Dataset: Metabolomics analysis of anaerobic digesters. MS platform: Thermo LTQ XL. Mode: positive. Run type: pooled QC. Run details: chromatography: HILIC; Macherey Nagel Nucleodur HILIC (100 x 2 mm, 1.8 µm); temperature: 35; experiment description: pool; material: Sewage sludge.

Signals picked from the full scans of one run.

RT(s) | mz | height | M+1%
996 | 223.005 | 1.1e4 | -
996 | 255.989 | 1.0e4 | -
996 | 463.303 | 9.1e3 | -
997 | 146.093 | 2.9e4 | -
997 | 124.095 | 1.8e4 | -
997 | 196.903 | 1.5e4 | -
998 | 305.087 | 1.7e4 | -
998 | 391.284 | 1.4e4 | -
998 | 180.994 | 8.5e3 | -
998 | 309.098 | 1.6e4 | -
999 | 325.069 | 1.6e4 | -
999 | 164.127 | 1.1e4 | -
999 | 164.130 | 1.0e4 | -
1000 | 158.996 | 2.1e5 | -
1000 | 316.960 | 3.2e4 | -
1000 | 290.500 | 1.2e4 | -
1000 | 61.047 | 1.0e4 | -
1000 | 261.130 | 9.3e3 | -
1000 | 82.970 | 8.3e3 | -
1001 | 88.075 | 2.9e5 | -
1001 | 326.067 | 2.3e4 | -
1003 | 166.114 | 2.4e4 | -
1003 | 256.946 | 1.3e4 | -
1003 | 302.305 | 1.1e4 | -
1004 | 158.996 | 1.8e5 | 7
1004 | 309.098 | 1.2e4 | -
1004 | 100.112 | 1.1e4 | -
1004 | 194.917 | 9.0e3 | -
1005 | 98.975 | 1.5e4 | -
1005 | 295.965 | 1.2e4 | -
1005 | 149.117 | 9.3e3 | -
1005 | 164.131 | 8.9e3 | -
1006 | 286.107 | 2.5e4 | -
1006 | 81.987 | 2.2e4 | -
1006 | 77.071 | 1.3e4 | -
1006 | 254.956 | 9.2e3 | -
1006 | 60.045 | 8.9e3 | -
1006 | 268.097 | 3.8e4 | -
1006 | 114.091 | 3.2e4 | -
1006 | 200.019 | 1.9e4 | -
1006 | 199.180 | 1.6e4 | -
1006 | 200.028 | 1.6e4 | -
1006 | 192.052 | 1.4e4 | -
1006 | 206.992 | 1.1e4 | -
1006 | 77.004 | 8.7e3 | -
1008 | 158.996 | 1.9e5 | -
1008 | 164.119 | 2.2e4 | -
1008 | 75.099 | 1.9e4 | -
1008 | 256.951 | 1.3e4 | -
1008 | 217.105 | 9.6e3 | -
1009 | 158.153 | 1.3e4 | -
1009 | 193.918 | 9.3e3 | -
1009 | 351.908 | 9.0e3 | -
1010 | 352.906 | 9.7e3 | -
1011 | 267.172 | 1.1e4 | -
1011 | 200.042 | 1.0e4 | -
1013 | 164.106 | 8.3e4 | -
1013 | 172.152 | 9.2e3 | -
1013 | 202.019 | 8.4e3 | -
1014 | 135.101 | 9.5e3 | -
1014 | 158.996 | 1.9e5 | -
1014 | 164.113 | 1.2e5 | -
1014 | 120.966 | 1.8e4 | -
1014 | 81.988 | 1.8e4 | -
1014 | 479.277 | 1.0e4 | -
1015 | 61.047 | 1.5e4 | -
1015 | 89.071 | 1.1e4 | -
1017 | 192.141 | 1.1e5 | -
1017 | 178.125 | 3.1e4 | -
1017 | 196.903 | 1.8e4 | -
1017 | 104.992 | 1.4e4 | -
1017 | 463.303 | 1.2e4 | -
1017 | 294.929 | 1.1e4 | -
1017 | 324.061 | 1.1e4 | -
1017 | 208.990 | 9.7e3 | -
1018 | 101.071 | 1.7e4 | -
1018 | 98.975 | 1.6e4 | -
1019 | 288.118 | 2.5e4 | -
1019 | 164.140 | 1.4e4 | -
1020 | 326.067 | 2.1e4 | -
1020 | 100.112 | 9.0e3 | -
1021 | 98.975 | 2.0e4 | -
1022 | 286.128 | 1.1e4 | -
1022 | 234.945 | 9.5e3 | -
1022 | 196.904 | 9.1e3 | -
1022 | 164.140 | 2.1e4 | -
1022 | 261.131 | 8.5e3 | -
1023 | 200.027 | 2.0e4 | -
1023 | 252.938 | 1.1e4 | -
1023 | 278.955 | 1.0e4 | -
1024 | 164.079 | 2.4e4 | -
1024 | 87.091 | 1.3e4 | -
1024 | 352.907 | 9.0e3 | -
1025 | 158.996 | 1.7e5 | -
1025 | 165.107 | 2.4e4 | -
1025 | 200.019 | 1.9e4 | -
1025 | 109.978 | 1.3e4 | -
1026 | 99.091 | 3.7e4 | -
1026 | 204.995 | 1.9e4 | -
1027 | 150.094 | 1.6e4 | -
1027 | 175.001 | 1.3e4 | -
1028 | 164.116 | 5.0e4 | -
1028 | 232.018 | 1.9e4 | -
1028 | 170.128 | 1.9e4 | -
1028 | 130.156 | 1.7e4 | -
1028 | 158.983 | 1.3e4 | -
1028 | 168.122 | 1.1e4 | -
1029 | 164.140 | 2.0e4 | -
1029 | 288.117 | 1.9e4 | -
1029 | 309.098 | 1.3e4 | -
1029 | 195.122 | 1.0e4 | -
1029 | 354.058 | 1.0e4 | -
1030 | 120.966 | 2.9e4 | -
1030 | 163.968 | 2.6e4 | -
1030 | 295.965 | 1.2e4 | -
1031 | 193.142 | 1.5e4 | -
1031 | 158.985 | 1.5e4 | -
1032 | 326.067 | 1.7e4 | -
1032 | 98.975 | 1.7e4 | -
1032 | 294.966 | 8.7e3 | -
1033 | 158.996 | 1.6e5 | -
1033 | 114.091 | 3.1e4 | -
1033 | 217.049 | 1.8e4 | -
1034 | 163.132 | 1.0e4 | -
1035 | 164.122 | 1.2e4 | -
1035 | 139.990 | 8.7e3 | -
1036 | 164.106 | 8.1e4 | -
1037 | 165.106 | 2.1e4 | -
1037 | 220.021 | 1.4e4 | -
1037 | 194.917 | 1.3e4 | -
1037 | 193.918 | 9.1e3 | -
1038 | 146.094 | 2.7e4 | -
1038 | 164.079 | 2.4e4 | -
1038 | 241.528 | 1.8e4 | -
1038 | 89.071 | 1.4e4 | -
1038 | 167.964 | 1.2e4 | -
1038 | 77.004 | 8.4e3 | -
1038 | 202.027 | 1.0e4 | -
1038 | 256.951 | 8.4e3 | -
1039 | 164.106 | 1.1e5 | -
1039 | 178.125 | 4.0e4 | -
1039 | 99.091 | 3.6e4 | -
1039 | 164.124 | 1.8e4 | -
1039 | 98.975 | 1.8e4 | -
1039 | 267.172 | 1.3e4 | -
1039 | 196.905 | 1.3e4 | -
1040 | 146.099 | 1.5e4 | -
1040 | 192.052 | 9.6e3 | -
1041 | 150.094 | 2.4e4 | -
1041 | 164.093 | 1.3e4 | -
1042 | 64.015 | 3.4e5 | -
1042 | 268.098 | 2.3e4 | -
1043 | 123.091 | 3.5e5 | -
1043 | 98.975 | 1.8e4 | -
1043 | 324.061 | 8.8e3 | -
1043 | 109.978 | 8.6e3 | -
1044 | 104.107 | 9.5e3 | -
1045 | 316.001 | 1.2e4 | -
1045 | 212.087 | 1.2e4 | -
1045 | 165.050 | 1.1e4 | -
1045 | 66.150 | 1.1e4 | -
1045 | 163.132 | 1.1e4 | -
1045 | 158.154 | 9.8e3 | -
1046 | 158.985 | 1.2e4 | -
1048 | 252.938 | 9.3e3 | -
1049 | 158.987 | 9.0e3 | -
1050 | 325.073 | 2.5e4 | -
1050 | 101.071 | 2.3e4 | -
1050 | 164.123 | 1.4e4 | -
1050 | 289.113 | 1.3e4 | -
1052 | 296.966 | 1.2e4 | -
1053 | 256.949 | 8.3e3 | -
1054 | 286.107 | 3.0e4 | -
1054 | 200.019 | 2.0e4 | -
1054 | 200.027 | 1.7e4 | -
1054 | 218.996 | 1.2e4 | -
1054 | 195.122 | 8.7e3 | -
1055 | 181.028 | 2.7e5 | -
1055 | 120.966 | 2.5e4 | -
1055 | 164.140 | 1.5e4 | -
1055 | 235.944 | 1.4e4 | -
1055 | 196.902 | 1.2e4 | -
1055 | 124.095 | 9.6e3 | -
1055 | 192.053 | 9.1e3 | -
1055 | 114.091 | 2.3e4 | -
1055 | 222.005 | 1.7e4 | -
1055 | 195.918 | 1.1e4 | -
1055 | 172.152 | 9.9e3 | -
1056 | 149.117 | 1.1e4 | -
1056 | 139.991 | 9.5e3 | -
1057 | 99.091 | 3.4e4 | -
1057 | 165.107 | 2.8e4 | -
1057 | 164.090 | 8.6e3 | -
1059 | 288.117 | 2.6e4 | -
1059 | 419.277 | 1.3e4 | -
1059 | 200.029 | 1.1e4 | -
1059 | 155.154 | 1.0e4 | -
1060 | 220.021 | 1.1e4 | -
1061 | 64.015 | 3.4e5 | -
1061 | 130.492 | 1.2e4 | -
